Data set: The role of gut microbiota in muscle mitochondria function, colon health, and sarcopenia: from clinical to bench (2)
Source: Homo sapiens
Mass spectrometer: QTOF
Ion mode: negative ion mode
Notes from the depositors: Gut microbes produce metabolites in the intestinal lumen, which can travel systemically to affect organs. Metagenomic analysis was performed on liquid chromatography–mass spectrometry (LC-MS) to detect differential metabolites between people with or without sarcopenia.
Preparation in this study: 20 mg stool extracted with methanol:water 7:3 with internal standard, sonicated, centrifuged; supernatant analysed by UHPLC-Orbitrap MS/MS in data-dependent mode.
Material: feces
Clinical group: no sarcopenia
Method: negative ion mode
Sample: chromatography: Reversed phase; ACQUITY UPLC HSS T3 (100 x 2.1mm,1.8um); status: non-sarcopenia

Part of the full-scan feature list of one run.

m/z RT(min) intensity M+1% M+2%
170.997 5.64 2.3e3 - -
345.227 5.65 1.4e3 - -
515.228 5.65 7.2e4 20 3
491.184 5.65 3.7e4 20 26
518.202 5.65 3.6e4 19 5
61.989 5.65 1.3e4 - -
271.061 5.66 1.1e4 14 -
403.269 5.66 1.7e3 - -
269.045 5.71 1.6e3 - -
409.189 5.73 4.9e3 18 8
204.100 5.75 2.8e4 9 -
227.129 5.76 3.3e3 14 -
407.279 5.76 1.4e3 26 -
242.176 5.80 4.7e3 13 -
393.194 5.80 3.4e3 - -
360.109 5.85 5.1e4 13 2
297.113 5.85 4.9e4 14 1
333.090 5.85 2.2e4 16 24
457.953 5.85 2.5e3 20 88
421.977 5.85 1.5e3 - -
411.105 5.85 5.4e3 18 -
301.071 5.86 7.0e4 11 1
61.989 5.86 9.4e3 - -
517.243 5.86 3.1e3 32 -
493.198 5.86 2.8e3 30 31
520.218 5.86 1.7e3 36 -
461.912 5.87 2.4e3 21 95
514.283 5.88 1.9e3 27 -
329.233 5.89 2.2e4 16 2
365.209 5.89 2.2e3 18 26
392.228 5.90 2.3e3 24 -
301.202 5.99 3.8e3 17 -
487.196 6.00 1.5e3 32 -
489.212 6.02 3.3e3 29 -
464.301 6.02 2.8e3 26 -
552.207 6.03 1.9e3 26 -
229.145 6.05 6.2e4 8 1
251.126 6.05 1.9e3 - -
211.133 6.06 2.3e3 - -
354.009 6.06 1.5e3 - -
306.137 6.08 1.8e3 - -
459.238 6.09 2.3e3 27 -
185.118 6.09 2.2e3 - -
187.134 6.10 6.5e3 - -
495.259 6.10 4.2e3 23 -
487.235 6.10 1.6e3 27 -
257.082 6.12 5.8e3 15 -
287.222 6.14 1.9e3 18 -
161.036 6.17 7.3e3 6 -
407.279 6.18 1.8e3 32 -
471.241 6.21 2.2e3 25 -
129.092 6.22 1.1e4 6 -
515.227 6.22 3.9e3 28 -
459.238 6.24 2.8e4 20 3
522.233 6.24 1.0e4 23 5
495.214 6.24 2.3e3 26 30
279.159 6.26 1.7e3 - -
342.155 6.26 1.5e3 - -
405.264 6.32 4.8e3 23 -
267.065 6.33 1.9e3 17 -
391.178 6.39 2.7e3 21 -
373.168 6.39 2.7e3 20 -
543.156 6.40 3.1e4 15 4
565.137 6.40 1.9e3 - -
480.161 6.41 5.7e4 16 4
516.136 6.41 6.0e3 21 37
961.325 6.41 1.6e3 49 -
578.127 6.41 1.5e3 25 -
605.023 6.41 1.5e3 - -
373.132 6.47 3.8e3 19 -
534.198 6.48 1.3e5 19 3
375.184 6.48 1.3e4 15 -
585.193 6.48 3.4e3 23 -
569.168 6.48 1.7e3 33 -
531.223 6.49 7.6e4 21 3
507.178 6.49 5.5e4 18 24
61.989 6.49 8.5e3 - -
471.201 6.49 1.9e3 32 -
329.232 6.51 1.8e3 24 -
334.169 6.52 1.6e3 22 -
551.303 6.54 2.2e3 33 -
146.966 6.54 1.5e3 - -
143.108 6.56 1.9e3 - -
385.132 6.57 3.8e3 20 -
471.240 6.59 1.6e3 34 -
473.217 6.59 1.4e3 25 -
531.222 6.64 1.8e4 24 4
594.218 6.64 4.9e3 25 -
532.181 6.67 4.5e3 26 -
529.206 6.67 3.5e3 26 -
505.161 6.67 2.2e3 27 29
469.186 6.67 1.4e3 35 -
255.159 6.69 1.9e3 - -
239.059 6.69 1.7e3 - -
223.028 6.69 1.6e3 - -
201.149 6.72 6.8e3 - -
199.133 6.74 2.2e3 15 -
397.165 6.75 1.5e3 19 -
375.184 6.76 3.5e4 12 4
501.248 6.78 8.3e3 23 -
477.204 6.78 3.8e3 25 32
504.222 6.78 2.5e3 26 -
209.949 6.79 7.9e3 - -
536.212 6.80 6.0e3 21 -
509.193 6.80 4.4e3 24 26
498.288 6.80 3.8e3 26 -
533.237 6.80 2.0e3 38 -
399.148 6.82 1.1e4 18 5
225.926 6.84 2.0e3 - -
469.225 6.86 3.9e3 28 -
551.303 6.88 2.1e3 35 -
407.280 6.89 4.6e4 16 2
443.256 6.89 1.4e4 21 24
470.275 6.89 6.1e3 23 -
815.565 6.89 4.2e3 44 12
448.305 6.96 1.8e3 33 -
285.076 6.99 6.6e3 15 -
163.076 7.02 2.1e3 - -
257.175 7.03 8.5e3 13 -
471.241 7.03 6.9e3 20 5
391.284 7.08 5.8e3 24 -
451.305 7.08 3.7e3 25 -
427.261 7.08 2.2e3 22 24
553.319 7.12 2.0e3 33 -
593.332 7.13 5.2e3 26 -
631.324 7.13 2.6e3 41 36
595.348 7.14 1.6e4 26 5
658.343 7.14 4.6e3 36 7
293.175 7.18 1.8e3 - -
451.268 7.19 1.4e3 28 -
219.978 7.21 2.7e3 - -
267.123 7.21 2.3e3 15 -
389.269 7.23 1.9e3 23 -
157.123 7.23 2.1e3 - -
427.215 7.27 2.6e3 23 -
215.165 7.29 6.7e3 13 -
535.308 7.29 2.2e3 37 -
359.189 7.31 8.9e3 16 5
213.149 7.33 2.0e3 - -
515.227 7.37 1.4e3 27 -
209.949 7.37 9.7e3 - -
211.946 7.37 1.5e3 - -
359.189 7.46 6.2e3 19 -
389.268 7.51 2.4e3 18 -
391.285 7.55 8.8e3 23 -
427.260 7.55 2.1e3 18 31
437.240 7.57 7.6e3 18 -
374.244 7.57 3.8e3 24 -
410.221 7.57 2.7e3 20 28
434.265 7.57 2.0e3 26 -
217.003 7.58 3.9e3 - -
239.129 7.60 1.5e3 - -
61.989 7.61 8.3e3 - -
520.218 7.62 6.9e4 19 3
517.243 7.62 3.0e4 23 4
493.199 7.62 2.5e4 18 25
571.214 7.62 3.7e3 28 -
424.246 7.64 7.5e3 22 -
389.269 7.66 7.0e3 20 -
157.123 7.69 4.3e3 9 -
473.217 7.73 4.4e3 24 -
313.238 7.74 3.7e3 21 -
518.201 7.74 1.9e3 26 -
436.335 7.75 2.3e3 - -
210.949 7.78 1.4e3 - -
197.906 7.81 1.7e3 - -
313.238 7.84 3.9e3 16 -
171.139 7.88 2.6e3 - -
229.181 7.93 4.6e3 12 -
420.138 7.94 1.7e3 - -
483.134 7.94 1.5e3 - -
438.262 7.99 2.6e4 16 3
245.895 8.00 2.7e3 - -
453.230 8.01 4.0e3 30 10
631.383 8.01 1.5e3 36 -
391.284 8.11 1.3e4 20 4
783.575 8.11 2.1e3 51 -
451.305 8.12 7.5e3 26 -
427.261 8.12 4.3e3 23 24
438.262 8.15 2.6e4 15 2
243.899 8.21 8.0e3 - -
209.949 8.21 8.2e3 16 16
245.895 8.22 2.9e3 - -
455.246 8.28 2.2e3 25 -
476.265 8.29 1.7e3 21 -
391.285 8.30 5.2e4 16 2
427.261 8.30 1.8e4 18 23
783.575 8.30 6.9e3 45 11
61.989 8.30 4.7e3 - -
454.279 8.30 3.2e3 24 -
472.312 8.35 3.0e3 49 37
521.313 8.35 2.6e3 43 14
436.337 8.36 1.5e5 40 6
499.332 8.36 7.3e4 39 7
873.679 8.36 2.2e4 86 30
536.261 8.36 2.1e4 46 14
550.328 8.36 3.3e3 48 12
377.232 8.37 2.1e3 26 -
185.154 8.46 2.3e3 - -
243.196 8.47 3.0e3 16 -
209.949 8.54 6.1e3 - -
118.920 8.65 3.2e3 - -
452.277 8.68 4.2e4 15 2
905.560 8.68 1.5e3 46 -
552.201 8.69 2.4e3 37 -
197.906 8.76 1.6e3 - -
243.899 8.77 7.7e3 - -
554.345 8.77 5.8e3 25 7
557.319 8.77 3.8e3 23 -
271.227 8.77 3.1e3 18 -
245.895 8.77 2.7e3 - -
530.300 8.77 2.0e3 23 30
612.258 8.77 1.6e3 35 -
239.066 8.81 1.7e3 - -
209.949 8.85 4.2e3 15 -
478.292 8.99 1.8e3 27 -
436.282 9.03 1.5e3 27 -
199.170 9.04 1.7e3 - -
379.248 9.13 3.3e3 18 -
114.934 9.14 2.0e3 - -
117.929 9.18 4.9e3 - -
297.242 9.25 2.5e3 25 -
116.929 9.26 5.4e4 - -
375.289 9.28 5.1e3 22 -
199.170 9.56 1.9e3 - -
205.160 9.59 2.0e3 - -
249.185 9.63 1.9e3 17 -
535.308 9.70 4.1e3 32 19
375.290 9.74 1.1e4 22 4
435.310 9.74 3.1e3 23 -
751.585 9.74 3.0e3 47 -
411.266 9.75 2.6e3 27 29
299.259 9.85 1.0e5 13 1
134.894 9.85 6.0e4 - -
136.891 9.85 1.5e4 9 2
335.235 9.85 1.1e4 16 29
384.236 9.85 2.2e3 20 -
213.186 9.98 1.5e3 - -
297.243 10.09 6.7e3 17 -
59.015 10.38 1.6e3 - -
389.245 10.39 1.3e4 18 26
413.290 10.39 1.0e4 21 3
132.900 10.39 2.2e3 - -
134.895 10.40 8.1e4 7 26
301.216 10.41 3.2e3 23 -
277.216 10.50 2.5e3 20 -
271.227 10.57 2.8e3 17 -
283.263 10.57 2.3e3 - -
982.987 10.75 1.9e3 - -
234.819 10.96 2.3e3 20 -
134.895 11.05 1.1e5 - -
136.892 11.05 3.0e4 8 2
158.939 11.05 1.9e4 9 3
99.926 11.05 1.1e4 - -
161.914 11.05 6.4e3 - -
132.900 11.05 3.3e3 - -
279.232 11.05 1.8e3 - -
114.949 11.05 1.6e3 - -
115.921 11.06 8.3e3 - -
135.895 11.06 7.5e3 - -
391.260 11.06 2.1e3 25 29
255.232 11.56 1.6e3 - -
1035.990 11.60 6.6e3 - -
248.960 11.65 8.5e3 - -
362.939 11.65 4.7e3 21 -
281.247 11.74 2.4e3 - -
1033.988 11.82 4.1e5 - -
68.996 11.90 8.8e3 - -
154.973 11.90 6.1e3 - -
1034.990 11.95 7.5e4 - -
498.914 11.95 2.6e3 - -
384.934 11.99 2.1e3 - -
112.986 11.99 1.2e5 - -
378.917 12.00 2.3e3 - -
113.989 12.06 1.8e3 - -
114.949 12.07 2.2e3 - -
118.927 12.07 2.2e3 - -
116.929 12.08 1.3e5 - -
158.939 12.08 2.6e4 9 2
99.926 12.08 1.8e4 9 3
117.929 12.08 9.5e3 - -
114.934 12.08 4.0e3 - -
146.966 12.08 2.6e3 - -
61.989 12.08 2.2e3 - -
143.991 12.09 2.7e3 - -
141.017 12.10 1.2e5 3 -
417.321 12.10 4.1e4 17 2
59.015 12.10 1.9e4 - -
305.022 12.10 1.4e4 - -
387.025 12.10 1.2e4 - -
223.020 12.10 7.6e3 - -
469.027 12.10 5.2e3 - -
194.989 12.10 2.3e3 - -
493.292 12.10 1.9e3 28 -
118.919 12.12 4.3e4 - -
283.028 12.13 2.6e3 - -
102.924 12.13 2.1e3 - -
393.276 12.14 3.7e3 18 29
299.005 12.14 3.5e3 12 -
201.025 12.14 2.4e4 13 10
343.036 12.14 9.0e3 32 26
501.024 12.14 1.4e3 - -
359.014 12.15 1.4e4 22 13
517.002 12.15 3.8e3 23 23
456.994 12.15 2.7e3 12 -
378.983 12.16 3.9e3 17 16
217.003 12.17 1.6e5 4 1
374.992 12.17 5.9e4 7 10
532.980 12.17 1.5e4 10 10
173.013 12.17 7.5e3 6 -
392.964 12.17 5.8e3 15 37
690.968 12.17 3.9e3 19 16
614.983 12.17 2.2e3 21 23
220.995 12.17 1.9e3 - -
234.975 12.18 1.6e4 7 34
550.952 12.18 2.8e3 18 45
410.937 12.19 3.0e3 15 85
210.930 12.24 1.5e3 - -
980.013 12.24 2.1e3 - -
219.977 12.33 2.5e3 - -
192.958 12.34 2.7e3 - -
143.868 12.34 1.5e3 - -
153.868 12.36 2.8e3 17 69
257.819 12.36 2.6e3 - -
255.822 12.36 2.6e3 - -
197.808 12.38 3.4e4 - -
195.811 12.38 3.0e4 - -
162.840 12.38 1.2e4 - -
164.837 12.38 4.2e3 - -
134.895 12.38 4.2e3 13 35
201.802 12.38 2.3e3 - -
199.805 12.38 1.5e4 - -
114.934 12.38 3.8e3 - -
118.927 12.38 2.5e3 - -
116.929 12.39 1.3e5 - -
99.926 12.39 1.9e4 10 3
117.929 12.39 9.7e3 - -
209.949 12.42 4.9e3 14 18
243.899 12.42 3.0e3 - -
225.926 12.43 1.9e3 - -
219.850 12.45 2.9e3 - -
221.849 12.58 2.2e3 - -
141.868 12.61 1.7e3 - -
197.903 12.65 1.5e3 - -
254.856 12.69 2.1e3 - -
254.949 12.72 1.8e3 - -
194.928 12.74 6.9e3 - -
97.960 12.74 3.6e3 - -
232.874 12.74 3.0e3 - -
292.895 12.74 2.5e3 - -
96.961 12.75 8.5e5 - -
79.958 12.75 3.7e4 - -
98.957 12.75 2.2e4 - -
216.909 12.75 4.2e3 - -
330.842 12.75 2.0e3 - -
151.887 12.78 1.8e3 - -
81.954 12.81 1.6e3 - -
247.839 12.82 3.6e3 - -
167.882 12.96 1.5e3 - -
